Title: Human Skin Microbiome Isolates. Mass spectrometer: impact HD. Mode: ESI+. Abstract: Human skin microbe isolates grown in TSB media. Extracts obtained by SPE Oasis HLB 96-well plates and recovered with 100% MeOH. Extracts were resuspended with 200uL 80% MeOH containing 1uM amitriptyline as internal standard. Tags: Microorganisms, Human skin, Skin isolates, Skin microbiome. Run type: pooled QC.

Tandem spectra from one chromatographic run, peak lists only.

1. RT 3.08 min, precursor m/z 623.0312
623.0314 797
558.0150 344
541.0065 95
540.0032 999
477.9854 419
475.9892 263
457.9785 60
455.9822 208
415.9653 149
413.9701 160
395.9594 45
393.9628 257
373.9554 44
353.9467 51
351.9496 107
333.9394 41
331.9434 138
329.9466 44
291.9262 45
290.9147 47
289.9304 78
287.9343 48
269.9224 49
125.9635 45

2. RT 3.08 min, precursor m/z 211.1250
211.1243 719
194.0966 75
183.1279 352
166.9998 72
166.1017 62
161.0161 59
155.1285 119
155.0536 132
154.0491 999
153.0434 141
150.1005 52
148.9883 45
139.1024 49
138.1012 901
135.0018 59
132.9785 52
127.0580 132
122.9947 235
116.9829 50
114.0618 458
112.9621 69
110.0301 128
99.0331 46
98.0284 517
92.9868 98
86.0626 261
72.0067 85
70.0291 645

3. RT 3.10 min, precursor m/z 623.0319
623.0315 795
558.0145 328
541.0077 83
540.0035 999
477.9851 365
475.9891 249
457.9791 63
455.9820 202
415.9662 145
413.9704 162
393.9626 237
353.9464 54
351.9507 87
333.9378 46
331.9432 125
291.9258 44
290.9134 45
289.9298 80
287.9340 44
269.9217 51
125.9639 41

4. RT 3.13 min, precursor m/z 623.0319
623.0314 800
558.0151 336
541.0064 87
540.0035 999
477.9840 383
475.9893 227
457.9779 65
455.9820 199
415.9651 129
413.9695 148
395.9594 47
393.9628 243
373.9557 44
353.9462 50
351.9500 89
333.9401 43
331.9429 136
329.9472 42
311.9366 43
291.9256 44
290.9151 43
289.9290 84
287.9354 45
269.9223 53

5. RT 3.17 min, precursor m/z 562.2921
537.2859 108
536.2794 168
389.2138 106
373.2141 86
264.1272 171
263.1236 999
245.1125 104
226.1367 249
226.1010 101
217.1159 152
213.1013 85
209.0707 84
197.1081 83
181.0758 101
171.0540 154
170.1133 87
169.1100 78
168.9955 82
166.0651 119
155.0579 112
148.9871 111
143.0911 106
130.9725 124
129.0742 255
120.0526 442
102.0250 149
86.0631 99
70.0286 175

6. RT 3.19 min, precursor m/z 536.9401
389.2109 90
389.1754 147
371.1677 91
337.1782 55
326.1588 176
264.1273 207
263.1237 999
261.1091 93
258.1301 54
245.1105 105
240.1181 145
229.1347 56
226.1361 282
217.1164 166
209.0713 72
197.1072 176
181.1123 62
181.0751 60
171.0538 54
169.1110 382
166.0632 86
136.0496 147
129.0747 380
120.0514 140
116.0421 85
115.0569 60
84.0474 219
70.0293 229

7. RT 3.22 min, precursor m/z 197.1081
197.1081 504
195.0935 74
180.0819 63
169.1108 392
155.0537 117
154.0496 999
153.0422 262
152.0840 53
150.9447 177
149.0835 49
148.9875 61
141.1140 95
138.9916 52
137.0427 60
136.9928 60
132.9313 201
130.9741 48
126.0504 53
124.9899 187
124.0836 558
116.9551 93
106.9782 65
100.0485 64
98.9435 239
98.0291 517
92.9886 105
72.0451 189
70.0294 619

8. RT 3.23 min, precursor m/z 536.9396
389.1772 134
371.2054 92
326.1567 191
264.1289 248
263.1233 999
245.1119 210
241.1038 93
240.1169 149
227.0843 95
226.1362 413
217.1149 157
215.1146 90
211.1233 125
209.0729 134
197.1078 159
195.0912 115
181.1160 106
181.0777 119
171.0532 90
169.1101 426
166.0632 132
136.0494 189
129.0754 482
120.0534 179
116.0415 154
110.0398 129
84.0469 397
70.0288 278

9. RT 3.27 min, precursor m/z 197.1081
197.1083 390
180.0803 40
169.1103 197
168.9554 46
155.0562 57
154.0491 999
153.0413 169
148.9875 44
141.1122 161
137.0430 67
136.9917 65
132.9307 75
124.9898 77
124.0836 499
116.9568 69
111.9963 92
100.0445 182
98.9429 163
98.0280 493
92.9875 132
91.0223 44
72.0454 128
70.0293 517

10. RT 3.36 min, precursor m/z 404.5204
317.1323 215
303.1114 170
211.1262 765
197.1098 410
167.0021 185
164.9590 410
148.9876 999
130.9736 535
129.0757 183
120.0541 161
112.0624 142

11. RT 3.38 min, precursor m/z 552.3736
552.3701 93
439.2834 43
342.2296 62
324.2182 86
230.1390 178
229.1371 999
226.1363 51
217.1157 45
212.1277 69
211.1239 582
184.1302 77
183.1280 449
171.0535 51
155.0568 66
148.9858 50
136.0477 52
130.9733 45
129.0754 50
126.0277 47
120.0522 41
86.0623 73
86.0272 46
70.0284 109

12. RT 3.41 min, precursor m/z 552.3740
552.3732 59
439.2825 56
324.2154 95
266.1438 89
263.1259 148
230.1403 139
229.1377 999
212.1288 96
211.1259 456
184.1337 78
183.1284 475
171.0518 80
169.1104 100
168.9969 61
166.9986 60
155.0572 138
150.9817 91
148.9854 129
143.0561 106
136.0497 97
130.9753 82
129.0743 290
126.0283 61
120.0516 70
110.0411 134
102.0231 60
86.0632 115
70.0293 185

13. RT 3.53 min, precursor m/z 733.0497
645.0110 132
644.0120 999
641.0036 52
623.0323 113
622.0300 632
602.0198 46
397.0224 45
386.0145 120
377.0079 449
263.1230 88
199.0863 42
189.0665 53
171.0537 65
168.9958 45
167.0004 153
155.0585 74
150.9873 42
148.9865 217
130.9746 219
129.0751 54
127.0591 52
120.0525 43
115.0085 47
86.0619 84
70.0285 48

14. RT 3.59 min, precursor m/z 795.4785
795.4763 361
671.3807 123
552.3177 111
478.2584 162
442.2989 116
441.2973 144
440.2476 118
439.2531 203
421.2422 140
393.2412 248
326.1627 157
308.1486 134
280.1517 362
231.1530 346
227.0829 225
211.1263 326
209.0750 123
199.0882 164
189.0666 139
183.1259 195
171.0410 999
169.1113 207
155.0566 216
143.0556 112
127.0594 138
120.0519 317
86.0633 477
70.0292 170

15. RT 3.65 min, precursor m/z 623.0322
623.0316 787
558.0142 317
541.0062 87
540.0037 999
477.9852 376
475.9890 234
457.9784 63
455.9821 192
415.9650 133
413.9701 150
395.9593 42
393.9633 230
373.9553 43
353.9450 48
351.9500 94
331.9429 122
329.9479 43
291.9259 44
290.9146 47
289.9304 68
287.9345 42
269.9222 49

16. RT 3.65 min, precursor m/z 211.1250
211.1250 752
197.1099 47
194.0998 87
183.1275 323
167.1268 59
166.0998 95
156.9499 42
155.1306 253
155.0554 97
154.0491 999
153.0407 150
148.9877 103
139.1050 60
138.1017 601
134.9968 119
130.9729 122
127.0593 84
122.9949 154
116.9850 48
114.0615 369
111.9983 51
110.0311 75
104.9815 58
98.0285 613
92.9883 82
86.0630 201
72.0084 70
70.0294 439

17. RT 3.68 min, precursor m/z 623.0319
623.0312 768
558.0146 326
541.0057 85
540.0037 999
478.9843 40
477.9845 374
475.9893 238
457.9770 65
455.9826 202
415.9654 140
413.9697 156
395.9606 47
393.9633 254
373.9553 46
353.9454 55
351.9505 99
333.9388 43
331.9435 135
329.9469 41
290.9149 41
289.9307 75
287.9346 45
269.9219 51
125.9639 43

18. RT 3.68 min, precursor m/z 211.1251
211.1245 993
209.1126 49
183.1276 543
166.0989 77
155.1300 321
155.0540 81
154.0486 981
153.0406 190
149.0137 48
140.1130 47
139.1026 46
138.1017 999
134.9977 153
130.9748 131
127.0593 213
126.0487 59
122.9959 168
116.9889 48
114.0618 500
111.9999 120
110.0297 144
104.9812 57
98.0283 759
92.9883 94
86.0630 373
71.0337 100
70.0293 669

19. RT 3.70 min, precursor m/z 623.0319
623.0312 829
558.0149 329
541.0061 93
540.0036 999
477.9848 377
475.9893 232
457.9785 67
455.9822 205
415.9655 144
413.9691 160
395.9582 43
393.9632 267
373.9555 47
353.9471 47
351.9505 103
331.9428 129
329.9478 47
311.9354 45
291.9267 47
290.9142 47
289.9299 77
287.9330 48
269.9231 46

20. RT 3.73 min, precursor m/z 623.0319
623.0317 777
558.0153 350
541.0056 93
540.0037 999
477.9846 391
475.9894 240
457.9785 64
455.9828 212
415.9662 138
413.9706 147
395.9576 44
393.9629 248
373.9565 53
353.9460 51
351.9499 102
333.9393 46
331.9432 129
329.9477 43
291.9256 49
289.9297 82
287.9344 48
269.9223 49

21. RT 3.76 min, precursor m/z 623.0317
623.0318 776
558.0150 328
541.0063 92
540.0037 999
478.9832 40
477.9850 391
475.9889 232
457.9778 59
455.9825 201
415.9656 131
413.9699 160
395.9592 45
393.9627 250
373.9564 44
353.9457 60
351.9505 101
331.9427 135
329.9474 40
291.9263 42
290.9144 49
289.9292 76
287.9329 43
269.9221 53

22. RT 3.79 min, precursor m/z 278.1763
278.1756 439
234.1188 119
233.1149 859
219.0938 99
218.0904 682
217.0827 103
207.0963 54
206.0852 77
205.0816 544
204.0735 354
203.0661 316
193.0799 150
192.0700 239
191.0647 999
190.0562 61
180.0667 54
179.0628 323
178.0554 287
156.0642 55
155.0608 381
141.0440 78
129.0424 198
118.0441 54
117.0410 629
115.0251 108
105.0395 488
103.0237 53
91.0218 393

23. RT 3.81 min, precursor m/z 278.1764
278.1756 254
234.1179 78
233.1150 603
219.0939 111
218.0904 643
217.0821 137
206.0847 79
205.0813 511
204.0731 323
203.0658 360
193.0796 145
192.0702 255
191.0647 999
190.0576 66
180.0668 50
179.0634 346
178.0556 293
155.0613 366
153.0453 49
141.0443 92
129.0428 217
118.0449 50
117.0411 670
115.0254 141
105.0396 529
103.0236 47
91.0219 490
84.0473 66

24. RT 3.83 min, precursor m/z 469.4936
389.2092 160
371.1985 234
266.1432 175
264.1263 249
263.1238 720
259.0098 293
245.1139 266
231.1061 304
226.1377 600
223.0315 511
217.1136 318
209.0713 172
197.1055 188
195.0935 204
171.0525 185
169.1093 202
167.0036 197
166.9539 250
166.0639 161
148.9878 715
136.0478 552
130.9751 664
129.0757 999
120.0523 641
110.0397 420
84.0469 661
84.0111 177
70.0292 765

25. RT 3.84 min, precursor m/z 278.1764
278.1763 302
234.1182 92
233.1151 738
219.0943 94
218.0907 759
217.0826 119
207.0953 53
206.0852 79
205.0814 569
204.0734 345
203.0658 351
193.0798 168
192.0709 276
191.0649 999
190.0570 73
179.0633 400
178.0559 318
155.0612 398
153.0456 60
141.0437 104
129.0425 256
117.0411 679
115.0255 150
106.0438 53
105.0395 580
103.0232 54
91.0218 460
84.0471 78

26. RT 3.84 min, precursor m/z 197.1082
197.1083 339
180.0822 65
169.1108 243
154.0487 999
153.0404 120
148.9892 68
141.1124 94
130.9730 80
126.0496 41
124.9912 50
124.0844 390
123.0625 40
113.0417 40
111.9976 97
100.0437 117
98.9454 80
98.0285 579
83.9991 56
72.0449 139
70.0296 411

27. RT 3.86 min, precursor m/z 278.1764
278.1765 292
234.1185 72
233.1150 606
231.0988 54
219.0939 107
218.0903 706
217.0825 150
206.0856 90
205.0813 529
204.0733 332
203.0652 351
193.0804 150
192.0701 240
191.0647 999
190.0574 92
180.0667 52
179.0630 390
178.0557 317
155.0612 392
153.0453 55
141.0441 100
129.0426 231
118.0449 66
117.0411 668
115.0254 170
105.0392 551
103.0239 62
91.0217 493

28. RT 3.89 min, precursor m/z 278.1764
278.1734 229
234.1178 90
233.1149 591
219.0929 123
218.0902 601
217.0831 193
216.0744 67
206.0840 67
205.0813 513
204.0736 370
203.0653 378
193.0803 157
192.0703 261
191.0649 999
190.0591 54
179.0635 352
178.0557 318
155.0613 307
153.0443 81
141.0438 94
129.0429 270
128.0362 49
118.0432 62
117.0415 679
115.0250 171
105.0396 546
92.0255 55
91.0215 504

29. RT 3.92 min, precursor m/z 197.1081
197.1079 323
195.0913 70
180.0807 74
169.1093 245
155.0538 66
154.0488 999
153.0738 41
153.0408 196
141.1140 153
137.0468 49
135.0652 46
132.9301 48
126.0500 62
124.9907 70
124.0842 363
111.9962 104
100.0428 76
98.0282 503
72.0469 110
70.0291 536

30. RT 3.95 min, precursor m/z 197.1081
197.1077 369
195.0910 58
180.0806 58
169.1097 379
155.0541 126
154.0491 999
153.0415 192
150.9462 40
148.9870 70
141.1114 69
137.0442 67
130.9735 58
126.0145 45
125.0444 45
124.9884 51
124.0844 497
121.0054 67
100.0449 150
99.0285 43
98.9431 75
98.0279 719
92.9867 50
72.0455 252
70.0287 546

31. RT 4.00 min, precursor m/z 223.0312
210.9897 142
209.9914 189
208.9920 999
208.0164 100
207.0124 956
191.9830 104
190.9806 586
178.9404 109
169.0150 230
167.0007 155
152.9815 127
150.9987 119
148.9869 209
130.9741 467
112.9622 148
98.9444 222
92.9874 163

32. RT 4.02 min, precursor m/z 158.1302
158.1281 65
148.9886 108
143.0486 60
131.9770 62
130.9740 215
130.0377 88
112.9610 192
111.9987 315
101.9944 64
98.9436 116
92.9878 999
89.9820 49
86.9453 50
83.9818 253
82.9466 185
74.9746 108

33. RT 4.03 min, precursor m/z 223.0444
210.9912 90
209.9913 115
208.9921 999
208.0135 57
207.0126 575
196.9556 87
192.9787 54
191.9808 62
190.9799 690
180.9582 40
169.0110 91
150.9992 84
73.0115 62

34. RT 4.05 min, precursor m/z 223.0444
210.9906 104
209.9934 139
208.9926 999
208.0141 64
207.0132 558
196.9556 89
192.9775 73
191.9815 75
190.9801 644
169.0110 125
151.0016 48
148.9890 40
132.9870 41
130.9746 50
73.0111 64

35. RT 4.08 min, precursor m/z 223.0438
214.9678 58
210.9907 125
209.9946 161
208.9930 999
207.0127 601
198.9728 40
196.9536 76
195.0825 72
192.9762 91
191.9786 77
190.9799 706
180.9602 45
169.0120 212
166.9974 50
151.0000 63
148.9850 55
132.9874 44
130.9739 80
112.9597 54
73.0118 116

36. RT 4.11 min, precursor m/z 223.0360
214.9656 73
210.9908 195
209.9916 279
208.9919 999
207.0133 998
195.0804 120
191.9808 88
190.9807 609
187.0070 67
180.9611 109
177.0717 67
170.9922 75
169.0122 195
148.9880 126
132.9841 69
130.9746 237
112.9610 74
98.9447 141
82.9467 66

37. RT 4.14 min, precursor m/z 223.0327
210.9886 165
210.1086 82
209.9940 256
208.9933 999
207.0122 549
191.9809 100
190.9803 467
177.0634 93
169.0115 159
162.9498 90
150.9980 131
148.9869 274
132.9856 112
130.9749 421
112.9621 218

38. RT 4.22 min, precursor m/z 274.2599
274.2594 999
257.2544 29
256.2476 169
233.1146 24
230.2300 32
205.0777 18
204.0727 23
203.0637 21
197.9743 19
148.9881 31
130.9712 32
117.0405 24
106.0563 68
102.0606 32
88.0427 86
70.0282 18

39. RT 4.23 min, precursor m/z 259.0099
223.0292 61
197.1082 66
186.9650 54
184.9658 69
167.0001 591
166.9555 131
157.9625 54
148.9884 645
134.9682 72
130.9750 999
120.0534 54
116.9577 134
112.9626 118
98.9442 342

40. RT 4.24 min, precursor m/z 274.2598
274.2593 999
256.2469 282
235.1564 37
233.1139 34
230.2282 55
218.0874 27
212.2215 30
211.1246 28
191.0655 44
167.0015 54
165.0529 30
148.9886 58
130.9733 107
121.0029 29
117.0408 37
106.0564 79
105.0416 34
91.0214 52
88.0434 69
70.0298 55

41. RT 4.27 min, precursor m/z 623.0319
623.0316 828
558.0144 323
541.0060 101
540.0035 999
477.9855 381
475.9894 227
457.9786 59
455.9822 189
415.9650 143
413.9699 157
395.9580 50
393.9627 245
373.9558 54
353.9458 51
351.9510 99
333.9388 41
331.9433 130
311.9365 42
291.9259 41
290.9137 43
289.9302 86
287.9340 46
269.9227 59

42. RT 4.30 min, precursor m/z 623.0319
623.0317 784
558.0148 356
541.0053 89
540.0037 999
478.9821 47
477.9846 408
475.9888 254
457.9782 66
455.9819 229
415.9657 146
413.9698 161
395.9584 47
393.9628 260
373.9552 45
353.9464 48
351.9511 87
333.9388 47
331.9429 136
329.9482 47
311.9366 47
291.9262 50
290.9154 57
289.9305 84
287.9340 58
269.9220 60
125.9637 41

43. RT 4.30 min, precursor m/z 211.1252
211.1248 802
197.1099 47
194.0968 114
183.1284 368
168.1187 51
167.1305 45
166.1002 116
155.1306 168
154.0488 999
153.0414 231
150.0397 77
148.9884 70
139.1064 74
138.1017 836
137.0445 66
134.9957 75
132.9803 70
130.9741 78
127.0596 72
126.0498 80
122.9951 116
114.0622 437
111.9996 91
99.0293 45
98.0283 802
86.0624 294
72.0071 52
70.0295 928

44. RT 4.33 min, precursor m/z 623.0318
623.0313 782
558.0148 339
541.0055 90
540.0041 999
477.9848 389
475.9890 224
457.9773 63
455.9821 209
415.9648 139
413.9698 146
395.9581 45
393.9625 243
373.9557 51
353.9469 51
351.9503 83
333.9379 44
331.9425 131
291.9252 47
290.9137 50
289.9302 66
287.9350 42
269.9216 49

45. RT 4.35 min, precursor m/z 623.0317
623.0319 773
558.0148 333
541.0065 90
540.0035 999
477.9850 404
475.9893 238
457.9781 58
455.9829 215
415.9656 143
413.9701 155
395.9606 41
393.9628 265
373.9552 49
353.9463 60
351.9510 112
333.9396 44
331.9434 136
329.9474 46
311.9348 44
290.9136 44
289.9305 77
287.9347 49
274.9189 41
269.9229 62
125.9637 42

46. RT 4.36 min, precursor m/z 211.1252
211.1251 679
194.0983 75
184.1315 61
183.1278 342
179.0804 44
167.1305 49
166.0977 55
155.1303 182
155.0537 80
154.0484 999
153.0405 93
150.1044 45
150.0410 51
148.9875 72
139.1023 57
138.1014 615
138.0295 45
134.9974 48
130.9738 86
127.0588 67
126.0494 44
125.0459 46
114.0620 338
110.0292 49
98.0286 754
86.0636 234
72.0096 61
70.0299 652

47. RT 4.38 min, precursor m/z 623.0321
623.0312 766
558.0147 331
541.0056 84
540.0036 999
478.9811 42
477.9851 374
475.9895 234
457.9788 64
455.9828 208
415.9651 143
413.9699 149
395.9587 47
393.9631 243
353.9470 50
351.9505 92
331.9431 136
311.9364 47
291.9256 43
290.9146 40
289.9293 80
287.9337 41
269.9220 45

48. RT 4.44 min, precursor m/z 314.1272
286.0934 67
269.0858 141
268.0823 999
212.0881 135
184.0919 52

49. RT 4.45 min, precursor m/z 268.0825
268.0826 999
212.0885 403
211.1282 84
194.9961 67
185.0943 96
184.0909 703
176.9849 66
167.0004 159
148.9878 315
145.0278 47
136.0379 61
130.9740 242
98.9432 57

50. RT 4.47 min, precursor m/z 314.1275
286.0927 58
269.0847 127
268.0821 999
212.0886 118
184.0911 87

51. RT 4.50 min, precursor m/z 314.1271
286.0934 82
269.0855 121
268.0818 999
212.0881 101
184.0907 98
130.9769 42
